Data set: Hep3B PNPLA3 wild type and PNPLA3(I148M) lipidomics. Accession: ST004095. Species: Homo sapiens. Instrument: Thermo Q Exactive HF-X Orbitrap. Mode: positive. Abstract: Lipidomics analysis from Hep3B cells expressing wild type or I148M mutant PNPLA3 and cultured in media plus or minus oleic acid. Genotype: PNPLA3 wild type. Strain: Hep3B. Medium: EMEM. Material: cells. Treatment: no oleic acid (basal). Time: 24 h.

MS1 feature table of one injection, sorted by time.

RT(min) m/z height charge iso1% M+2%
2.67 469.3134 2.2e6 1 27 -
2.67 529.3616 5.6e5 - - -
2.69 551.3809 4.0e6 1 32 7
2.69 380.3369 1.5e6 1 26 -
2.69 672.5254 1.0e6 - - -
2.69 363.3103 9.0e5 - - -
2.71 528.3930 6.8e6 - - -
2.71 544.3372 1.3e6 1 32 -
2.72 246.2427 5.7e5 - - -
2.74 336.3106 7.3e5 1 33 -
2.74 319.2841 6.5e5 1 16 -
2.75 594.3765 2.0e6 1 35 8
2.75 360.3623 1.4e6 1 23 -
2.75 486.3458 7.2e5 - - -
2.79 628.4993 1.2e6 - - -
2.85 420.3319 1.2e6 1 25 -
2.85 425.2873 7.1e5 1 23 -
2.88 654.3319 1.5e6 1 40 8
2.88 637.3053 1.3e6 1 37 9
2.88 650.4389 1.1e6 1 40 9
2.88 376.2633 5.8e5 1 39 -
3.01 480.3450 1.9e6 1 28 -
3.10 470.2150 1.6e6 1 28 44
3.10 622.4079 1.3e6 - - -
3.10 634.4079 5.8e5 1 43 -
3.12 408.2931 3.8e6 1 27 3
3.15 344.3159 5.3e5 1 21 -
3.17 482.3608 2.2e6 1 26 5
3.23 468.3086 9.0e5 1 24 -
3.26 358.3679 7.1e5 1 24 -
3.29 666.4341 9.5e5 1 39 9
3.31 536.3711 8.0e5 1 30 6
3.32 508.3765 6.4e5 1 29 -
3.42 554.1761 1.2e6 1 48 30
3.42 371.1013 7.0e5 1 30 17
3.42 636.4236 5.3e5 - - -
3.51 698.4607 6.0e5 1 37 11
3.61 546.3530 1.2e6 1 31 5
3.66 716.5515 8.3e5 - - -
3.71 672.5255 1.4e6 1 38 -
3.77 628.4995 2.0e6 1 37 9
3.78 428.3731 1.3e6 1 27 -
3.83 650.4390 6.7e6 1 37 9
3.83 584.4732 2.8e6 1 35 7
3.89 540.4469 2.9e6 1 30 7
3.92 271.1515 5.7e5 - - -
3.95 524.3337 1.2e6 - - -
3.95 520.8745 7.4e5 - - -
3.95 1047.7342 5.8e5 1 51 -
3.97 496.4207 3.3e6 1 30 5
3.97 527.8995 1.0e6 - - -
3.97 530.3788 8.2e5 1 30 -
3.98 562.3265 1.5e6 1 29 10
3.98 676.4544 1.2e6 1 35 11
3.98 674.4390 8.7e5 1 37 -
3.98 275.2774 6.9e5 - - -
3.98 672.4204 6.9e5 1 39 -
4.00 464.3138 6.4e5 1 38 -
4.00 506.3598 6.3e5 1 41 -
4.00 352.2456 6.1e5 1 30 -
4.01 341.3049 1.3e6 1 18 -
4.01 379.2815 1.1e6 1 26 -
4.03 452.3942 2.2e6 1 31 -
4.03 504.3060 1.7e6 1 28 -
4.04 550.3866 3.7e6 1 34 6
4.09 408.3681 1.6e6 1 25 -
4.09 391.3413 8.2e5 1 22 -
4.12 508.3399 6.6e5 1 31 -
4.17 364.3419 6.9e5 1 21 -
4.47 430.3639 6.0e6 1 24 4
4.47 226.1801 2.9e6 1 14 -
4.47 209.1536 1.3e6 1 14 -
4.48 228.1958 3.8e6 1 15 -
4.48 408.3083 3.1e6 1 21 3
4.48 431.3843 2.9e6 1 25 4
4.48 424.2822 1.0e6 1 26 -
4.48 244.1907 8.6e5 1 16 -
4.48 459.3791 7.5e5 1 29 -
4.48 250.1777 6.8e5 1 11 -
4.48 270.2427 6.3e5 1 18 -
4.48 445.3996 5.7e5 1 29 -
4.50 538.3867 1.3e6 - - -
4.63 746.6716 7.4e5 - - -
4.71 508.3763 1.2e6 1 28 -
4.77 466.3292 5.8e5 1 28 -
4.80 678.4703 6.5e5 1 38 -
4.86 628.1947 1.4e6 1 56 39
4.91 538.3867 2.9e6 1 31 6
4.91 510.3919 1.6e6 1 31 -
4.94 228.1958 3.1e6 1 15 -
4.94 244.1907 1.8e6 1 14 -
4.94 431.3843 1.7e6 1 27 4
4.94 408.3083 1.3e6 1 25 -
4.94 226.1801 1.1e6 1 16 -
4.94 459.3791 5.4e5 1 28 -
4.94 250.1777 5.2e5 - - -
4.95 430.3639 3.5e6 1 24 4
5.25 284.2947 5.3e5 1 19 -
5.32 429.2103 3.9e6 1 22 7
5.32 424.2548 1.1e6 1 23 10
5.32 407.2283 7.9e5 1 27 11
5.32 452.2862 6.1e5 1 22 -
5.34 352.2456 5.4e5 - - -
5.46 760.6950 5.9e5 1 56 -
5.48 745.6565 5.1e6 - - -
5.48 723.6009 4.0e6 1 49 12
5.48 747.6820 1.3e6 1 29 -
5.48 739.5726 5.5e5 1 45 -
5.49 725.6875 8.1e5 1 47 -
5.62 435.3215 5.2e6 1 30 5
5.63 450.3574 2.0e6 1 30 -
5.63 490.3889 5.3e5 1 43 -
5.68 464.3369 3.0e6 1 28 6
5.70 209.0808 2.0e6 1 14 -
5.71 798.5873 5.4e6 1 55 16
5.71 819.5166 3.1e6 1 58 21
5.71 279.1589 1.8e6 1 16 -
5.73 520.4359 1.0e6 1 40 -
5.74 464.3733 8.3e5 - - -
5.89 393.2975 1.1e6 1 21 -
6.01 552.4025 2.5e6 1 34 -
6.06 510.3556 6.3e5 1 34 -
6.15 747.6785 1.2e6 - - -
6.15 760.6918 5.9e5 1 67 18
6.17 745.6566 7.0e6 1 46 -
6.17 739.5739 9.1e5 1 45 21
6.17 759.6722 7.7e5 1 39 -
6.18 723.6010 6.6e6 1 49 13
6.18 665.5977 1.9e6 1 46 15
6.18 699.6035 1.4e6 1 49 -
6.18 718.6460 1.2e6 1 49 14
6.20 683.6083 1.6e6 1 51 -
6.21 926.6879 5.3e5 2 102 -
6.23 725.6877 1.8e6 1 40 9
6.26 367.3358 1.7e6 1 29 -
6.32 401.3413 1.2e6 1 30 -
6.36 702.2138 2.1e6 1 63 45
6.36 955.7090 5.7e5 2 94 -
6.36 729.2245 5.4e5 1 65 43
6.45 615.4871 9.0e5 - - -
6.46 739.5733 1.3e6 1 47 17
6.46 759.6720 1.0e6 - - -
6.46 527.4347 8.9e5 1 18 -
6.46 790.5887 7.2e5 - - -
6.49 747.6780 1.1e6 - - -
6.52 570.4575 2.6e6 - - -
6.52 526.4312 2.4e6 - - -
6.52 614.4837 2.4e6 - - -
6.52 743.6406 5.3e5 - - -
6.53 703.6279 5.2e6 1 30 -
6.53 665.5976 2.7e6 - - -
6.53 725.6875 1.9e6 - - -
6.53 699.6034 1.7e6 1 49 -
6.53 702.5364 1.5e6 1 44 11
6.53 663.6399 5.2e5 - - -
6.59 658.5099 2.0e6 - - -
6.59 726.6887 7.5e5 1 26 -
6.61 482.4050 1.8e6 - - -
6.61 571.4609 8.7e5 - - -
6.73 494.3603 2.0e6 1 32 -
6.89 538.4233 1.4e6 1 31 -
6.90 761.5852 7.8e5 1 24 -
6.96 858.5278 6.7e5 1 59 20
7.02 457.2713 1.7e6 1 31 -
7.02 464.3735 1.4e6 1 35 -
7.02 482.3240 1.2e6 1 31 -
7.02 492.3683 6.1e5 - - -
7.04 441.2974 6.0e6 1 29 -
7.04 419.3154 5.2e6 1 28 5
7.04 463.3533 1.3e6 - - -
7.04 859.6056 1.2e6 1 63 21
7.04 730.6532 7.1e5 - - -
7.04 478.3892 5.6e5 1 35 -
7.10 729.6502 1.2e6 - - -
7.10 666.6011 1.2e6 - - -
7.10 684.6117 1.1e6 - - -
7.10 760.6921 8.7e5 1 57 -
7.10 352.2456 5.6e5 1 21 -
7.13 902.8165 1.2e6 1 65 -
7.13 876.8008 1.0e6 1 65 -
7.21 992.7394 7.8e5 1 57 -
7.22 338.3415 4.5e6 1 22 3
7.22 360.3234 1.8e6 1 24 -
7.22 675.6764 6.3e5 1 53 -
7.24 470.4202 1.1e6 1 34 -
7.24 492.4023 1.1e6 1 32 -
7.37 784.5122 6.3e5 1 47 20
7.37 647.5120 5.9e5 1 39 -
7.40 776.2320 1.4e6 1 76 56
7.42 729.6502 1.2e6 1 56 15
7.45 867.5166 6.8e6 1 57 20
7.45 889.4985 3.9e6 1 53 20
7.45 718.6459 1.7e6 1 49 -
7.45 849.5062 1.2e6 1 45 11
7.45 911.4804 8.8e5 1 51 16
7.45 905.4663 7.4e5 1 47 16
7.48 290.2688 5.8e5 - - -
7.54 564.4024 7.5e5 1 30 -
7.57 810.5279 3.9e6 1 51 14
7.57 673.5281 1.9e6 1 37 9
